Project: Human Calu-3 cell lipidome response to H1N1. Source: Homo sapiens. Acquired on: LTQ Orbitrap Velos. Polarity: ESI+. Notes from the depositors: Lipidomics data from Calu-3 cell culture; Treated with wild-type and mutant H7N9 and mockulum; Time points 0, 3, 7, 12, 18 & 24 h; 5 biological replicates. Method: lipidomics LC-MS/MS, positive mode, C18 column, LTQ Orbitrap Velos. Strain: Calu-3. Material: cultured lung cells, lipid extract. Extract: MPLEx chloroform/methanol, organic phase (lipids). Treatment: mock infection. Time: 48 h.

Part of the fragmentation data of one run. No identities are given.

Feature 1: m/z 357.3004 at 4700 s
| m/e | Intensity (%) |
| --- | --- |
| 179.1497 | 3 |
| 189.2409 | 3 |
| 198.1660 | 3 |
| 211.1849 | 3 |
| 239.0888 | 3 |
| 243.1752 | 4 |
| 247.1473 | 3 |
| 265.2724 | 6 |
| 267.9322 | 3 |
| 269.0713 | 26 |
| 270.1341 | 8 |
| 271.1784 | 3 |
| 296.9910 | 15 |
| 299.2454 | 9 |
| 311.3164 | 6 |
| 313.0068 | 3 |
| 315.1547 | 3 |
| 321.3513 | 4 |
| 329.2592 | 3 |
| 339.1706 | 51 |
| 340.1458 | 13 |
| 357.3031 | 100 |

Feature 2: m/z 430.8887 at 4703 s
| m/e | Intensity (%) |
| --- | --- |
| 209.0073 | 9 |
| 210.8971 | 5 |
| 318.9301 | 50 |
| 319.9460 | 2 |
| 320.9157 | 100 |
| 343.0705 | 1 |
| 371.2554 | 1 |
| 412.3244 | 2 |
| 413.3100 | 5 |

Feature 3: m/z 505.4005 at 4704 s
| m/e | Intensity (%) |
| --- | --- |
| 165.1082 | 3 |
| 221.0763 | 3 |
| 281.3495 | 9 |
| 305.3006 | 4 |
| 329.3010 | 4 |
| 355.2232 | 4 |
| 360.9814 | 4 |
| 378.1570 | 5 |
| 397.7893 | 4 |
| 428.2729 | 5 |
| 431.3374 | 5 |
| 432.4079 | 6 |
| 445.1671 | 14 |
| 445.9544 | 3 |
| 447.2960 | 18 |
| 459.4017 | 11 |
| 462.3552 | 7 |
| 469.2671 | 11 |
| 475.5085 | 4 |
| 487.4226 | 100 |
| 488.3272 | 30 |
| 496.7475 | 18 |

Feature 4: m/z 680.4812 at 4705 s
| m/e | Intensity (%) |
| --- | --- |
| 323.2089 | 14 |
| 348.3101 | 16 |
| 442.3270 | 11 |
| 463.1588 | 19 |
| 468.4103 | 11 |
| 492.0104 | 16 |
| 524.7473 | 14 |
| 536.6969 | 12 |
| 552.5474 | 15 |
| 568.4729 | 17 |
| 570.4165 | 12 |
| 572.9088 | 23 |
| 617.6298 | 26 |
| 620.4198 | 53 |
| 621.3634 | 15 |
| 622.6379 | 14 |
| 624.4521 | 89 |
| 625.2805 | 21 |
| 638.4561 | 27 |
| 644.5899 | 25 |
| 662.2512 | 100 |
| 663.3848 | 26 |

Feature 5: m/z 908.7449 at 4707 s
| m/e | Intensity (%) |
| --- | --- |
| 184.0502 | 41 |
| 283.2311 | 7 |
| 429.2482 | 5 |
| 504.3864 | 4 |
| 561.0346 | 6 |
| 607.7250 | 18 |
| 625.6467 | 21 |
| 626.6362 | 28 |
| 627.6185 | 6 |
| 725.7629 | 18 |
| 826.7418 | 5 |
| 848.7003 | 23 |
| 849.7285 | 100 |
| 850.7592 | 21 |
| 864.7527 | 7 |
| 866.2397 | 8 |
| 871.2163 | 6 |
| 872.9050 | 9 |
| 889.9038 | 7 |
| 891.0184 | 13 |
| 891.8079 | 13 |
| 899.6156 | 5 |

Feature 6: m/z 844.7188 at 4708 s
| m/e | Intensity (%) |
| --- | --- |
| 184.0513 | 100 |
| 184.9646 | 4 |
| 307.0513 | 2 |
| 464.5147 | 3 |
| 490.3906 | 2 |
| 588.6102 | 4 |
| 589.6959 | 2 |
| 598.4264 | 2 |
| 659.6962 | 10 |
| 661.7571 | 2 |
| 751.4022 | 2 |
| 784.3590 | 2 |
| 785.6938 | 12 |
| 799.8821 | 2 |
| 800.9110 | 2 |
| 801.6866 | 1 |
| 813.2014 | 2 |
| 816.0117 | 2 |
| 821.0844 | 2 |
| 826.7704 | 13 |
| 827.6813 | 4 |
| 836.1559 | 2 |

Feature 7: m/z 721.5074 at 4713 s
| m/e | Intensity (%) |
| --- | --- |
| 183.9570 | 100 |
| 185.0201 | 7 |
| 277.0416 | 4 |
| 370.9526 | 5 |
| 381.4255 | 5 |
| 401.1847 | 5 |
| 533.4384 | 8 |
| 580.4880 | 5 |
| 581.5677 | 8 |
| 589.1859 | 6 |
| 595.5897 | 6 |
| 609.5975 | 6 |
| 623.4904 | 6 |
| 632.5726 | 5 |
| 646.3259 | 5 |
| 661.2336 | 11 |
| 663.0966 | 8 |
| 678.5460 | 5 |
| 683.4404 | 6 |
| 699.5890 | 9 |
| 703.3646 | 34 |
| 704.3976 | 5 |

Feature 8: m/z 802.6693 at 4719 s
| m/e | Intensity (%) |
| --- | --- |
| 183.9853 | 100 |
| 185.0202 | 2 |
| 742.8108 | 1 |
| 759.6970 | 1 |
| 784.5713 | 4 |
| 786.1801 | 2 |

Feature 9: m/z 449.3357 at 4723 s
| m/e | Intensity (%) |
| --- | --- |
| 141.1084 | 8 |
| 142.1096 | 7 |
| 221.0304 | 5 |
| 290.1830 | 16 |
| 291.1697 | 15 |
| 309.2111 | 5 |
| 336.2558 | 6 |
| 364.4150 | 6 |
| 365.2807 | 5 |
| 387.2150 | 6 |
| 389.1389 | 47 |
| 390.0192 | 8 |
| 391.0943 | 30 |
| 391.9615 | 6 |
| 404.3045 | 5 |
| 405.1444 | 10 |
| 406.0801 | 13 |
| 421.2896 | 8 |
| 431.3416 | 100 |
| 432.2518 | 39 |
| 433.2508 | 6 |
| 441.0381 | 15 |

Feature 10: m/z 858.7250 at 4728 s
| m/e | Intensity (%) |
| --- | --- |
| 183.9648 | 100 |
| 185.0113 | 15 |
| 186.1040 | 8 |
| 504.3323 | 1 |
| 592.6880 | 1 |
| 593.6113 | 1 |
| 594.5298 | 2 |
| 595.5300 | 1 |
| 675.8840 | 1 |
| 717.7861 | 1 |
| 771.8546 | 1 |
| 798.4966 | 3 |
| 799.9080 | 2 |
| 822.5144 | 1 |
| 826.9644 | 2 |
| 840.5575 | 5 |
| 841.6294 | 6 |
| 852.5839 | 2 |

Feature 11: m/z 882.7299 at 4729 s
| m/e | Intensity (%) |
| --- | --- |
| 183.9836 | 100 |
| 307.1562 | 2 |
| 504.3853 | 2 |
| 506.2928 | 2 |
| 508.4593 | 1 |
| 599.4703 | 7 |
| 600.5461 | 9 |
| 603.5615 | 1 |
| 614.5735 | 3 |
| 616.4668 | 6 |
| 625.5767 | 6 |
| 626.6162 | 5 |
| 642.6133 | 2 |
| 697.6251 | 2 |
| 699.7428 | 3 |
| 797.7719 | 4 |
| 822.6188 | 11 |
| 823.6918 | 16 |
| 824.6473 | 1 |
| 847.0874 | 2 |
| 864.3174 | 3 |
| 865.0925 | 4 |

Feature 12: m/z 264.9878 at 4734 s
| m/e | Intensity (%) |
| --- | --- |
| 205.9731 | 1 |
| 221.9923 | 7 |
| 222.9763 | 100 |
| 223.9778 | 58 |
| 224.9785 | 22 |
| 241.9874 | 1 |
| 247.9716 | 3 |
| 264.9868 | 56 |

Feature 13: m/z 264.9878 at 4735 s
| m/e | Intensity (%) |
| --- | --- |
| 99.0930 | 3 |
| 137.1091 | 6 |
| 149.0947 | 6 |
| 155.1739 | 4 |
| 163.1562 | 6 |
| 173.1192 | 4 |
| 181.0785 | 12 |
| 191.0603 | 4 |
| 194.0568 | 4 |
| 205.0775 | 23 |
| 206.0578 | 11 |
| 206.9524 | 13 |
| 219.1700 | 7 |
| 222.2138 | 3 |
| 223.1870 | 12 |
| 223.9725 | 6 |
| 229.1679 | 11 |
| 237.2724 | 4 |
| 246.2599 | 14 |
| 247.1668 | 100 |
| 248.1264 | 7 |
| 261.9863 | 6 |

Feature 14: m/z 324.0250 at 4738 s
| m/e | Intensity (%) |
| --- | --- |
| 142.0923 | 2 |
| 152.0893 | 3 |
| 170.1064 | 2 |
| 192.1014 | 2 |
| 212.2269 | 2 |
| 235.1964 | 3 |
| 239.1368 | 2 |
| 248.1118 | 3 |
| 249.1234 | 1 |
| 254.0611 | 2 |
| 263.9819 | 100 |
| 264.9882 | 47 |
| 266.1788 | 6 |
| 281.3076 | 1 |
| 282.2966 | 2 |
| 288.2547 | 2 |
| 306.3073 | 14 |

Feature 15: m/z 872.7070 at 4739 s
| m/e | Intensity (%) |
| --- | --- |
| 184.0085 | 100 |
| 185.1093 | 8 |
| 464.4365 | 5 |
| 465.4429 | 3 |
| 490.5258 | 3 |
| 492.4560 | 5 |
| 548.4521 | 4 |
| 575.5866 | 13 |
| 576.7219 | 3 |
| 599.5955 | 5 |
| 628.6414 | 4 |
| 687.6648 | 11 |
| 812.7236 | 6 |
| 813.6035 | 8 |
| 815.1589 | 5 |
| 837.6626 | 6 |
| 841.6133 | 3 |
| 843.8173 | 3 |
| 845.2521 | 4 |
| 854.6744 | 24 |
| 855.7329 | 51 |
| 856.7786 | 4 |

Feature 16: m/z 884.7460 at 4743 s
| m/e | Intensity (%) |
| --- | --- |
| 183.9804 | 100 |
| 185.0406 | 5 |
| 504.3767 | 3 |
| 508.5645 | 2 |
| 600.6101 | 7 |
| 601.6508 | 8 |
| 602.5778 | 3 |
| 627.9086 | 7 |
| 628.6414 | 2 |
| 632.8381 | 3 |
| 698.1821 | 3 |
| 701.7709 | 5 |
| 786.9547 | 3 |
| 823.9457 | 5 |
| 824.5742 | 3 |
| 825.9677 | 3 |
| 843.2737 | 2 |
| 852.7357 | 3 |
| 866.1794 | 4 |
| 867.1921 | 12 |
| 868.0791 | 3 |
| 875.1887 | 3 |

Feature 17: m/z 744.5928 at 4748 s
| m/e | Intensity (%) |
| --- | --- |
| 184.0401 | 100 |
| 327.1919 | 7 |
| 338.3644 | 11 |
| 460.8632 | 9 |
| 474.4293 | 7 |
| 552.3499 | 6 |
| 574.0662 | 13 |
| 577.7408 | 7 |
| 632.0370 | 11 |
| 650.2821 | 14 |
| 682.3779 | 6 |
| 684.5428 | 20 |
| 685.5079 | 14 |
| 686.4633 | 7 |
| 698.0929 | 17 |
| 701.4719 | 11 |
| 716.8638 | 14 |
| 725.7889 | 6 |
| 726.4497 | 43 |
| 727.0524 | 15 |
| 727.9767 | 24 |
| 729.9502 | 6 |

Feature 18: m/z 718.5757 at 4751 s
| m/e | Intensity (%) |
| --- | --- |
| 183.9746 | 100 |
| 453.3740 | 27 |
| 456.2694 | 12 |
| 504.4587 | 20 |
| 537.0543 | 15 |
| 572.6884 | 14 |
| 574.5477 | 16 |
| 575.6514 | 14 |
| 579.5062 | 17 |
| 593.4481 | 55 |
| 607.2031 | 14 |
| 617.7582 | 13 |
| 643.7397 | 20 |
| 658.5060 | 18 |
| 673.1903 | 12 |
| 674.5668 | 24 |
| 676.2550 | 41 |
| 682.4678 | 20 |
| 699.9337 | 30 |
| 700.7993 | 24 |
| 701.6342 | 21 |
| 709.0840 | 13 |

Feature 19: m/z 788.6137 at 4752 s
| m/e | Intensity (%) |
| --- | --- |
| 184.0015 | 100 |
| 185.0799 | 6 |
| 186.1447 | 2 |
| 220.2072 | 2 |
| 309.2541 | 2 |
| 478.7193 | 2 |
| 501.3413 | 2 |
| 504.4194 | 2 |
| 524.6388 | 2 |
| 532.6343 | 3 |
| 560.5860 | 3 |
| 624.4647 | 2 |
| 630.3772 | 2 |
| 647.4426 | 3 |
| 727.6039 | 2 |
| 729.6898 | 7 |
| 744.9855 | 6 |
| 745.7045 | 3 |
| 752.6381 | 3 |
| 756.4824 | 2 |
| 770.6484 | 21 |
| 771.6359 | 8 |

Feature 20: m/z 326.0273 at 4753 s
| m/e | Intensity (%) |
| --- | --- |
| 222.9937 | 3 |
| 223.9781 | 6 |
| 224.9787 | 32 |
| 248.9734 | 2 |
| 266.0056 | 41 |
| 266.9892 | 100 |
| 284.0164 | 1 |
| 284.9999 | 2 |

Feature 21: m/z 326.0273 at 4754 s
| m/e | Intensity (%) |
| --- | --- |
| 255.3133 | 1 |
| 265.1053 | 5 |
| 265.9902 | 100 |
| 266.9302 | 32 |
| 280.2318 | 1 |
| 282.1105 | 2 |
| 283.1033 | 1 |
| 284.2191 | 1 |
| 289.3408 | 1 |
| 290.1931 | 2 |
| 297.0621 | 2 |
| 307.2247 | 5 |
| 308.1630 | 14 |
| 309.1579 | 5 |

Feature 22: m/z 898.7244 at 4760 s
| m/e | Intensity (%) |
| --- | --- |
| 184.0188 | 93 |
| 490.4908 | 10 |
| 492.3990 | 10 |
| 520.5098 | 15 |
| 577.5009 | 14 |
| 599.6993 | 21 |
| 601.5570 | 25 |
| 603.5738 | 9 |
| 634.5372 | 20 |
| 642.1633 | 7 |
| 643.6040 | 6 |
| 713.5590 | 8 |
| 768.7632 | 7 |
| 835.5667 | 8 |
| 838.7939 | 12 |
| 839.7620 | 24 |
| 854.6407 | 6 |
| 863.8417 | 15 |
| 866.7571 | 8 |
| 880.2977 | 20 |
| 881.3160 | 52 |
| 881.9705 | 100 |

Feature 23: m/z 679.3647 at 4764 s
| m/e | Intensity (%) |
| --- | --- |
| 309.2746 | 6 |
| 323.2134 | 4 |
| 358.2240 | 3 |
| 367.2202 | 3 |
| 401.0958 | 4 |
| 430.7749 | 3 |
| 470.3643 | 4 |
| 475.2096 | 3 |
| 491.8529 | 3 |
| 498.6921 | 3 |
| 533.5433 | 3 |
| 567.2280 | 10 |
| 569.1528 | 3 |
| 602.6139 | 3 |
| 607.5616 | 8 |
| 616.8823 | 4 |
| 618.9672 | 8 |
| 623.5048 | 100 |
| 636.4212 | 7 |
| 637.7101 | 5 |
| 649.7302 | 3 |
| 661.3223 | 22 |

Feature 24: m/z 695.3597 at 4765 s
| m/e | Intensity (%) |
| --- | --- |
| 283.1246 | 46 |
| 309.7122 | 26 |
| 311.2135 | 100 |
| 327.1443 | 28 |
| 332.3347 | 24 |
| 437.3358 | 36 |
| 439.1697 | 27 |
| 479.4293 | 26 |
| 506.2703 | 38 |
| 542.1364 | 28 |
| 580.7662 | 25 |
| 593.5196 | 25 |
| 613.3192 | 28 |
| 620.7747 | 64 |
| 630.9801 | 52 |
| 635.7244 | 39 |
| 645.7498 | 57 |
| 647.5294 | 49 |
| 673.7081 | 29 |
| 676.9689 | 59 |
| 677.6967 | 81 |
| 678.4498 | 32 |

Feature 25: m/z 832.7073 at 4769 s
| m/e | Intensity (%) |
| --- | --- |
| 184.0137 | 100 |
| 185.0477 | 31 |
| 186.0544 | 11 |
| 281.0901 | 2 |
| 355.1425 | 11 |
| 503.0146 | 3 |
| 512.7050 | 2 |
| 577.0292 | 4 |
| 591.6018 | 3 |
| 593.5803 | 3 |
| 604.1234 | 3 |
| 716.4865 | 3 |
| 745.4210 | 6 |
| 746.4811 | 3 |
| 772.0248 | 3 |
| 773.6470 | 4 |
| 774.4900 | 2 |
| 788.6353 | 3 |
| 789.9651 | 6 |
| 814.6051 | 17 |
| 815.4552 | 5 |
| 823.4933 | 2 |

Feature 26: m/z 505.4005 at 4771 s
| m/e | Intensity (%) |
| --- | --- |
| 123.0946 | 4 |
| 177.1779 | 4 |
| 239.1540 | 4 |
| 251.2197 | 5 |
| 346.9738 | 8 |
| 348.2975 | 5 |
| 393.2009 | 5 |
| 411.2574 | 5 |
| 417.2157 | 9 |
| 423.0246 | 4 |
| 429.3910 | 9 |
| 443.0484 | 5 |
| 445.1699 | 49 |
| 447.0766 | 17 |
| 461.3751 | 8 |
| 463.5598 | 5 |
| 469.3541 | 10 |
| 477.9716 | 6 |
| 487.3838 | 100 |
| 488.3421 | 42 |
| 489.1979 | 10 |
| 496.7204 | 18 |

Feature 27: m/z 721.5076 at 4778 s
| m/e | Intensity (%) |
| --- | --- |
| 184.0754 | 100 |
| 235.1510 | 6 |
| 283.2736 | 5 |
| 370.2264 | 4 |
| 450.3785 | 5 |
| 454.4895 | 7 |
| 464.4174 | 8 |
| 539.4858 | 6 |
| 579.3643 | 11 |
| 581.4086 | 4 |
| 595.4463 | 10 |
| 597.6221 | 5 |
| 617.5202 | 12 |
| 661.5809 | 7 |
| 663.9548 | 9 |
| 691.4829 | 10 |
| 692.7111 | 8 |
| 696.8066 | 5 |
| 702.8829 | 16 |
| 703.5797 | 7 |
| 704.6534 | 5 |
| 705.4681 | 8 |

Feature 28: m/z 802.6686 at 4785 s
| m/e | Intensity (%) |
| --- | --- |
| 183.9724 | 100 |
| 184.8160 | 2 |
| 185.8339 | 1 |
| 482.5343 | 1 |
| 538.6202 | 1 |
| 679.8134 | 1 |
| 742.6501 | 4 |
| 743.8470 | 1 |
| 759.6289 | 4 |
| 766.4658 | 1 |
| 784.5697 | 2 |

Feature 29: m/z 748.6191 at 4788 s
| m/e | Intensity (%) |
| --- | --- |
| 184.0514 | 100 |
| 185.1607 | 22 |
| 196.9898 | 6 |
| 245.1179 | 4 |
| 491.3529 | 6 |
| 508.5881 | 5 |
| 542.4867 | 4 |
| 548.4044 | 4 |
| 565.6377 | 4 |
| 629.7572 | 4 |
| 672.7838 | 7 |
| 686.7764 | 5 |
| 687.9498 | 5 |
| 688.5983 | 10 |
| 690.7053 | 5 |
| 704.5560 | 5 |
| 718.2959 | 4 |
| 729.9701 | 21 |
| 730.6868 | 22 |
| 731.3882 | 5 |
| 737.6058 | 4 |
| 739.1310 | 8 |

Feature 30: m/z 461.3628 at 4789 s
| m/e | Intensity (%) |
| --- | --- |
| 99.1157 | 11 |
| 141.1266 | 15 |
| 162.0264 | 6 |
| 289.1651 | 19 |
| 303.1801 | 20 |
| 307.2260 | 11 |
| 309.2221 | 7 |
| 321.2690 | 16 |
| 349.1964 | 10 |
| 361.2270 | 7 |
| 387.3093 | 9 |
| 401.0741 | 47 |
| 402.2019 | 24 |
| 403.1454 | 35 |
| 405.2739 | 17 |
| 417.2503 | 11 |
| 419.2389 | 15 |
| 420.2417 | 10 |
| 431.1962 | 9 |
| 443.2799 | 100 |
| 444.3628 | 43 |
| 459.2325 | 14 |

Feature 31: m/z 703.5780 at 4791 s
| m/e | Intensity (%) |
| --- | --- |
| 184.0757 | 16 |
| 378.9769 | 16 |
| 396.3410 | 15 |
| 433.1991 | 19 |
| 450.9939 | 15 |
| 471.5308 | 16 |
| 475.0709 | 14 |
| 511.4164 | 15 |
| 569.2590 | 32 |
| 605.6357 | 14 |
| 618.3821 | 24 |
| 628.5419 | 33 |
| 633.3502 | 24 |
| 643.1964 | 37 |
| 659.2841 | 36 |
| 661.5430 | 47 |
| 672.9113 | 13 |
| 684.8237 | 100 |
| 685.7817 | 92 |
| 686.4905 | 48 |
| 692.4728 | 14 |
| 693.9714 | 17 |

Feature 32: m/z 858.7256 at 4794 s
| m/e | Intensity (%) |
| --- | --- |
| 183.9958 | 100 |
| 185.0289 | 13 |
| 185.9796 | 4 |
| 474.5220 | 1 |
| 510.4977 | 1 |
| 576.4015 | 1 |
| 590.5039 | 1 |
| 594.2623 | 1 |
| 602.4553 | 2 |
| 618.7603 | 1 |
| 673.9315 | 1 |
| 675.6794 | 1 |
| 798.9819 | 2 |
| 799.7405 | 1 |
| 829.6830 | 2 |
| 840.1038 | 1 |
| 840.7213 | 4 |
| 841.6827 | 7 |

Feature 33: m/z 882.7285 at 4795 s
| m/e | Intensity (%) |
| --- | --- |
| 183.9674 | 100 |
| 504.4573 | 2 |
| 508.5298 | 2 |
| 598.3982 | 3 |
| 599.5250 | 23 |
| 600.5660 | 18 |
| 614.6230 | 7 |
| 616.5898 | 6 |
| 625.7022 | 10 |
| 626.6299 | 6 |
| 642.5477 | 3 |
| 697.3990 | 2 |
| 797.6207 | 5 |
| 822.6340 | 21 |
| 823.6903 | 33 |
| 824.6710 | 3 |
| 836.8242 | 2 |
| 847.4913 | 2 |
| 848.7963 | 2 |
| 861.4419 | 2 |
| 864.4629 | 5 |
| 865.1929 | 4 |

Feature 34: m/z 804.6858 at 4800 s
| m/e | Intensity (%) |
| --- | --- |
| 183.9704 | 100 |
| 185.0436 | 3 |
| 256.0036 | 2 |
| 388.1338 | 2 |
| 517.8411 | 2 |
| 547.3956 | 2 |
| 591.3738 | 6 |
| 621.8285 | 4 |
| 644.9347 | 2 |
| 710.7808 | 2 |
| 719.7651 | 2 |
| 730.5778 | 2 |
| 744.6008 | 2 |
| 745.5787 | 2 |
| 747.0532 | 3 |
| 753.5405 | 2 |
| 760.5286 | 5 |
| 761.7509 | 6 |
| 786.4589 | 12 |
| 787.5560 | 2 |
| 788.3452 | 2 |
| 797.4974 | 2 |

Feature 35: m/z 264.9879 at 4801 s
| m/e | Intensity (%) |
| --- | --- |
| 205.9730 | 1 |
| 207.0028 | 1 |
| 221.9924 | 8 |
| 222.9764 | 100 |
| 223.9780 | 34 |
| 224.9787 | 7 |
| 241.9868 | 1 |
| 247.9720 | 4 |
| 264.9868 | 79 |

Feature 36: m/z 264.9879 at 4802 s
| m/e | Intensity (%) |
| --- | --- |
| 135.0750 | 5 |
| 149.1097 | 9 |
| 151.1833 | 6 |
| 169.1510 | 6 |
| 173.0876 | 5 |
| 181.0280 | 8 |
| 183.1512 | 3 |
| 195.1933 | 5 |
| 201.1794 | 13 |
| 205.1305 | 15 |
| 207.2190 | 14 |
| 208.2433 | 6 |
| 218.1967 | 3 |
| 219.2165 | 7 |
| 221.1719 | 13 |
| 222.0483 | 3 |
| 223.0706 | 16 |
| 236.2254 | 4 |
| 246.2303 | 26 |
| 247.2664 | 100 |
| 248.0167 | 11 |
| 256.1883 | 7 |

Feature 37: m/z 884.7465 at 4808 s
| m/e | Intensity (%) |
| --- | --- |
| 183.9579 | 100 |
| 184.8982 | 3 |
| 476.2912 | 1 |
| 504.4054 | 2 |
| 505.3928 | 2 |
| 599.7392 | 2 |
| 600.6114 | 4 |
| 601.4894 | 3 |
| 602.3873 | 3 |
| 627.1113 | 3 |
| 627.7477 | 4 |
| 628.6061 | 2 |
| 697.9696 | 2 |
| 701.7800 | 3 |
| 822.7689 | 1 |
| 823.7537 | 1 |
| 824.7543 | 5 |
| 826.7310 | 2 |
| 829.5587 | 1 |
| 866.1549 | 3 |
| 866.8151 | 6 |
| 867.6960 | 3 |

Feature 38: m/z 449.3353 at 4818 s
| m/e | Intensity (%) |
| --- | --- |
| 142.1882 | 8 |
| 289.2036 | 8 |
| 290.2242 | 15 |
| 291.1856 | 17 |
| 308.2081 | 6 |
| 309.2082 | 8 |
| 365.3535 | 7 |
| 388.3010 | 11 |
| 389.1609 | 37 |
| 390.7020 | 34 |
| 391.3240 | 12 |
| 393.1489 | 8 |
| 405.1511 | 8 |
| 406.1582 | 11 |
| 407.2441 | 9 |
| 414.2683 | 8 |
| 417.2011 | 9 |
| 421.2567 | 10 |
| 431.3062 | 100 |
| 432.3992 | 17 |
| 440.2512 | 6 |
| 440.9649 | 6 |

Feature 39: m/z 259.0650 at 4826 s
| m/e | Intensity (%) |
| --- | --- |
| 91.1130 | 8 |
| 147.9929 | 6 |
| 157.0190 | 25 |
| 166.0809 | 5 |
| 171.1485 | 5 |
| 173.1150 | 11 |
| 175.1363 | 16 |
| 194.1882 | 12 |
| 199.1370 | 62 |
| 202.1814 | 6 |
| 203.2155 | 21 |
| 211.0015 | 6 |
| 213.2169 | 22 |
| 215.0587 | 10 |
| 217.1102 | 23 |
| 223.1144 | 8 |
| 227.1440 | 19 |
| 230.2777 | 18 |
| 231.1891 | 30 |
| 241.1407 | 100 |
| 242.3015 | 30 |
| 250.2537 | 16 |

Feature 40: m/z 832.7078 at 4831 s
| m/e | Intensity (%) |
| --- | --- |
| 183.9904 | 100 |
| 185.0386 | 23 |
| 186.0387 | 11 |
| 280.9883 | 3 |
| 355.0495 | 4 |
| 419.7959 | 2 |
| 422.2517 | 4 |
| 478.4550 | 3 |
| 530.4989 | 3 |
| 578.4033 | 2 |
| 594.5736 | 2 |
| 699.0942 | 4 |
| 745.6366 | 10 |
| 771.2412 | 3 |
| 772.2859 | 5 |
| 773.4873 | 6 |
| 774.6757 | 7 |
| 789.5808 | 4 |
| 796.4458 | 3 |
| 803.5131 | 2 |
| 814.5043 | 13 |
| 815.5532 | 4 |

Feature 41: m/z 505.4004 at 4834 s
| m/e | Intensity (%) |
| --- | --- |
| 361.2379 | 7 |
| 387.1393 | 6 |
| 408.9988 | 4 |
| 417.3225 | 7 |
| 420.2384 | 5 |
| 421.2931 | 6 |
| 427.4020 | 6 |
| 431.3024 | 10 |
| 445.1226 | 42 |
| 446.1544 | 6 |
| 447.1736 | 21 |
| 448.3086 | 9 |
| 449.4308 | 5 |
| 461.2527 | 5 |
| 463.1988 | 7 |
| 469.4258 | 6 |
| 477.4820 | 6 |
| 487.3813 | 100 |
| 488.2458 | 38 |
| 489.2701 | 6 |
| 496.2968 | 8 |
| 497.0108 | 14 |

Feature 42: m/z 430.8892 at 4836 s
| m/e | Intensity (%) |
| --- | --- |
| 208.8875 | 12 |
| 210.9344 | 4 |
| 318.9242 | 52 |
| 320.8760 | 100 |
| 343.0992 | 2 |
| 372.2255 | 1 |
| 412.3156 | 2 |
| 413.2295 | 4 |

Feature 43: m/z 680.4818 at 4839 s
| m/e | Intensity (%) |
| --- | --- |
| 308.1450 | 12 |
| 309.2744 | 11 |
| 479.3207 | 12 |
| 483.5498 | 28 |
| 497.3849 | 12 |
| 506.4186 | 11 |
| 542.1768 | 14 |
| 578.7995 | 12 |
| 586.5469 | 15 |
| 595.1414 | 14 |
| 600.7140 | 16 |
| 606.3494 | 12 |
| 608.5237 | 18 |
| 611.7038 | 21 |
| 620.0354 | 48 |
| 622.2233 | 22 |
| 624.6511 | 68 |
| 632.2131 | 13 |
| 634.5713 | 24 |
| 637.0881 | 24 |
| 662.4719 | 100 |
| 663.4848 | 88 |

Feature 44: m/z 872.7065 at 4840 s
| m/e | Intensity (%) |
| --- | --- |
| 183.9643 | 100 |
| 464.4523 | 4 |
| 465.4333 | 3 |
| 492.4672 | 6 |
| 549.6516 | 4 |
| 563.7960 | 3 |
| 575.6030 | 7 |
| 599.6284 | 9 |
| 615.7700 | 4 |
| 687.8433 | 14 |
| 689.6134 | 4 |
| 800.9673 | 3 |
| 812.8408 | 5 |
| 813.8104 | 23 |
| 828.1174 | 4 |
| 829.8671 | 4 |
| 831.9119 | 4 |
| 836.2266 | 4 |
| 837.8376 | 4 |
| 854.6565 | 22 |
| 855.7753 | 28 |
| 863.3181 | 4 |

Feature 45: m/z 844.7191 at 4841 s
| m/e | Intensity (%) |
| --- | --- |
| 183.9957 | 100 |
| 464.4065 | 4 |
| 490.5809 | 4 |
| 588.5128 | 3 |
| 639.5951 | 2 |
| 658.7222 | 3 |
| 659.7629 | 12 |
| 715.5385 | 2 |
| 729.7052 | 3 |
| 782.6943 | 4 |
| 784.6512 | 8 |
| 785.5555 | 15 |
| 786.8971 | 7 |
| 801.1743 | 3 |
| 802.8414 | 3 |
| 808.5902 | 6 |
| 812.0924 | 2 |
| 825.2729 | 3 |
| 826.5859 | 16 |
| 827.3275 | 9 |
| 828.8433 | 3 |
| 835.7220 | 5 |

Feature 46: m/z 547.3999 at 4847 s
| m/e | Intensity (%) |
| --- | --- |
| 221.0811 | 3 |
| 305.0829 | 100 |
| 319.3671 | 3 |
| 322.9893 | 17 |
| 361.2058 | 3 |
| 379.2098 | 5 |
| 417.2950 | 12 |
| 433.3834 | 2 |
| 435.3429 | 57 |
| 443.3947 | 3 |
| 459.4381 | 5 |
| 487.2380 | 14 |
| 488.4814 | 4 |
| 489.2714 | 8 |
| 503.3896 | 4 |
| 511.4650 | 4 |
| 519.2045 | 3 |
| 528.8223 | 4 |
| 529.5292 | 39 |
| 530.4195 | 73 |
| 531.2100 | 3 |
| 538.5500 | 7 |

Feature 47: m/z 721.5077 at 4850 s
| m/e | Intensity (%) |
| --- | --- |
| 97.8995 | 1 |
| 115.9387 | 1 |
| 121.0642 | 3 |
| 124.9994 | 2 |
| 133.0858 | 14 |
| 147.0797 | 1 |
| 165.0907 | 2 |
| 177.1116 | 3 |
| 184.0729 | 100 |
| 185.0766 | 23 |
| 186.0772 | 6 |
| 204.8912 | 1 |
| 247.2049 | 6 |
| 291.2315 | 9 |
| 341.0812 | 1 |
| 379.9810 | 1 |
| 411.1499 | 1 |
| 454.2380 | 1 |
| 501.5992 | 1 |
| 537.5062 | 1 |

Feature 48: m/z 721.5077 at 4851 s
| m/e | Intensity (%) |
| --- | --- |
| 184.0303 | 43 |
| 397.2946 | 9 |
| 401.3797 | 8 |
| 455.6947 | 5 |
| 596.5560 | 6 |
| 599.5361 | 8 |
| 620.2225 | 5 |
| 622.5778 | 5 |
| 646.4446 | 6 |
| 660.3484 | 10 |
| 661.7751 | 9 |
| 662.4756 | 13 |
| 664.4104 | 7 |
| 665.3771 | 9 |
| 678.5361 | 9 |
| 687.6915 | 5 |
| 690.4774 | 10 |
| 698.1898 | 7 |
| 699.9640 | 5 |
| 704.3831 | 33 |
| 705.5044 | 100 |
| 713.3031 | 7 |

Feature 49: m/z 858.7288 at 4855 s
| m/e | Intensity (%) |
| --- | --- |
| 183.9829 | 100 |
| 184.9948 | 8 |
| 186.1189 | 3 |
| 504.4787 | 1 |
| 594.4493 | 2 |
| 798.6599 | 2 |
| 799.5946 | 1 |
| 840.6842 | 6 |
| 841.5642 | 3 |

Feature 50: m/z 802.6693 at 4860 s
| m/e | Intensity (%) |
| --- | --- |
| 183.9732 | 100 |
| 184.9964 | 3 |
| 545.5459 | 1 |
| 617.2992 | 1 |
| 661.6195 | 2 |
| 714.6244 | 1 |
| 717.0435 | 2 |
| 742.5912 | 1 |
| 743.4791 | 2 |
| 744.8405 | 1 |
| 759.7493 | 3 |
| 783.7468 | 1 |
| 784.7178 | 9 |

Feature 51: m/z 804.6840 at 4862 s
| m/e | Intensity (%) |
| --- | --- |
| 183.9791 | 100 |
| 184.9469 | 7 |
| 186.0875 | 2 |
| 265.1592 | 1 |
| 547.4677 | 1 |
| 550.2035 | 1 |
| 552.6191 | 1 |
| 566.6500 | 3 |
| 591.4312 | 8 |
| 621.8796 | 1 |
| 658.5389 | 1 |
| 663.5928 | 2 |
| 693.0468 | 1 |
| 718.7758 | 1 |
| 742.8711 | 2 |
| 744.2898 | 2 |
| 745.4800 | 4 |
| 759.6394 | 2 |
| 761.7926 | 2 |
| 768.8323 | 1 |
| 786.6361 | 6 |
| 787.6510 | 6 |

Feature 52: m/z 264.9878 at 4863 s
| m/e | Intensity (%) |
| --- | --- |
| 205.9733 | 1 |
| 207.9759 | 2 |
| 221.9925 | 7 |
| 222.9765 | 100 |
| 223.9781 | 53 |
| 224.9788 | 18 |
| 241.9875 | 1 |
| 247.9720 | 2 |
| 264.9870 | 35 |

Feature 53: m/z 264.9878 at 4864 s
| m/e | Intensity (%) |
| --- | --- |
| 111.0773 | 5 |
| 123.1065 | 4 |
| 124.1508 | 5 |
| 135.0863 | 4 |
| 149.1418 | 9 |
| 153.0385 | 5 |
| 163.2141 | 5 |
| 166.9789 | 5 |
| 178.1636 | 3 |
| 181.0059 | 10 |
| 190.9890 | 9 |
| 205.1276 | 21 |
| 206.9753 | 10 |
| 208.1406 | 6 |
| 209.1147 | 5 |
| 219.1170 | 8 |
| 220.0750 | 4 |
| 221.2370 | 7 |
| 223.2190 | 12 |
| 237.1920 | 9 |
| 247.2594 | 100 |
| 248.0490 | 10 |

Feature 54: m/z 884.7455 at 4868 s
| m/e | Intensity (%) |
| --- | --- |
| 184.0328 | 100 |
| 185.0662 | 2 |
| 504.2281 | 2 |
| 510.5114 | 2 |
| 573.4761 | 1 |
| 592.5822 | 1 |
| 599.9144 | 1 |
| 600.6146 | 3 |
| 601.6521 | 3 |
| 602.6766 | 2 |
| 614.4688 | 1 |
| 615.5471 | 2 |
| 627.6315 | 2 |
| 628.5518 | 2 |
| 824.7610 | 5 |
| 825.6171 | 4 |
| 828.8682 | 2 |
| 842.2684 | 2 |
| 848.7965 | 2 |
| 866.0140 | 3 |
| 866.7985 | 4 |
| 867.6320 | 3 |

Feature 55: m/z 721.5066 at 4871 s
| m/e | Intensity (%) |
| --- | --- |
| 184.0566 | 100 |
| 185.2067 | 9 |
| 465.7454 | 12 |
| 521.5194 | 10 |
| 530.2112 | 9 |
| 594.5404 | 19 |
| 595.5900 | 13 |
| 609.6230 | 9 |
| 636.7739 | 13 |
| 657.9486 | 10 |
| 661.6349 | 18 |
| 663.1844 | 16 |
| 672.9061 | 13 |
| 675.4965 | 18 |
| 677.4579 | 12 |
| 684.5797 | 11 |
| 692.8141 | 16 |
| 700.4713 | 8 |
| 703.7019 | 27 |
| 704.7073 | 10 |
| 705.4899 | 8 |
| 712.0688 | 15 |

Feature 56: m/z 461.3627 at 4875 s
| m/e | Intensity (%) |
| --- | --- |
| 141.1406 | 23 |
| 155.1382 | 21 |
| 289.1530 | 52 |
| 303.2966 | 34 |
| 307.3550 | 13 |
| 321.2083 | 14 |
| 375.1628 | 10 |
| 384.2970 | 12 |
| 400.3078 | 13 |
| 401.2407 | 64 |
| 402.2174 | 21 |
| 403.2339 | 38 |
| 404.2523 | 15 |
| 405.3415 | 11 |
| 415.1474 | 13 |
| 418.3819 | 15 |
| 419.2260 | 14 |
| 443.3651 | 100 |
| 444.2918 | 48 |
| 445.2286 | 13 |
| 452.2409 | 11 |
| 459.2781 | 17 |

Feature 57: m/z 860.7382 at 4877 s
| m/e | Intensity (%) |
| --- | --- |
| 184.0711 | 90 |
| 184.9734 | 29 |
| 185.9754 | 7 |
| 464.5263 | 5 |
| 504.3929 | 5 |
| 575.4327 | 7 |
| 578.2774 | 6 |
| 589.6755 | 4 |
| 595.4464 | 4 |
| 600.4508 | 4 |
| 604.4688 | 6 |
| 677.9949 | 5 |
| 715.5682 | 4 |
| 744.3074 | 4 |
| 766.6829 | 8 |
| 773.5745 | 14 |
| 776.4375 | 5 |
| 800.5166 | 15 |
| 801.6125 | 9 |
| 842.6627 | 20 |
| 843.5742 | 31 |
| 860.7266 | 100 |

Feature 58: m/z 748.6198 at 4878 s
| m/e | Intensity (%) |
| --- | --- |
| 184.0810 | 100 |
| 185.0773 | 19 |
| 334.2953 | 7 |
| 478.3950 | 11 |
| 589.8074 | 9 |
| 607.7922 | 7 |
| 629.0485 | 10 |
| 636.7094 | 8 |
| 642.4257 | 10 |
| 669.4574 | 7 |
| 685.1069 | 18 |
| 687.6725 | 10 |
| 689.4515 | 7 |
| 690.5165 | 15 |
| 704.2767 | 12 |
| 705.2291 | 13 |
| 710.3376 | 7 |
| 717.2883 | 10 |
| 729.7666 | 20 |
| 730.6650 | 50 |
| 731.6918 | 23 |
| 745.4115 | 8 |

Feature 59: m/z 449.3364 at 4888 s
| m/e | Intensity (%) |
| --- | --- |
| 290.1581 | 19 |
| 291.1366 | 28 |
| 335.2052 | 10 |
| 350.2370 | 9 |
| 365.2411 | 8 |
| 367.2043 | 7 |
| 387.2058 | 9 |
| 389.2078 | 70 |
| 390.2209 | 9 |
| 391.1194 | 48 |
| 392.1897 | 16 |
| 393.1240 | 12 |
| 406.2249 | 12 |
| 407.1635 | 27 |
| 413.3421 | 16 |
| 414.3708 | 9 |
| 419.4138 | 8 |
| 421.7360 | 9 |
| 431.3368 | 100 |
| 432.3463 | 31 |
| 433.4534 | 9 |
| 440.3462 | 11 |

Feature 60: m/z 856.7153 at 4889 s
| m/e | Intensity (%) |
| --- | --- |
| 184.0265 | 100 |
| 184.9878 | 1 |
| 573.6237 | 1 |
| 574.5285 | 2 |
| 588.5619 | 1 |
| 592.6301 | 1 |
| 599.5797 | 2 |
| 616.5111 | 2 |
| 673.7452 | 2 |
| 797.7268 | 3 |
| 798.9142 | 1 |
| 838.9697 | 2 |
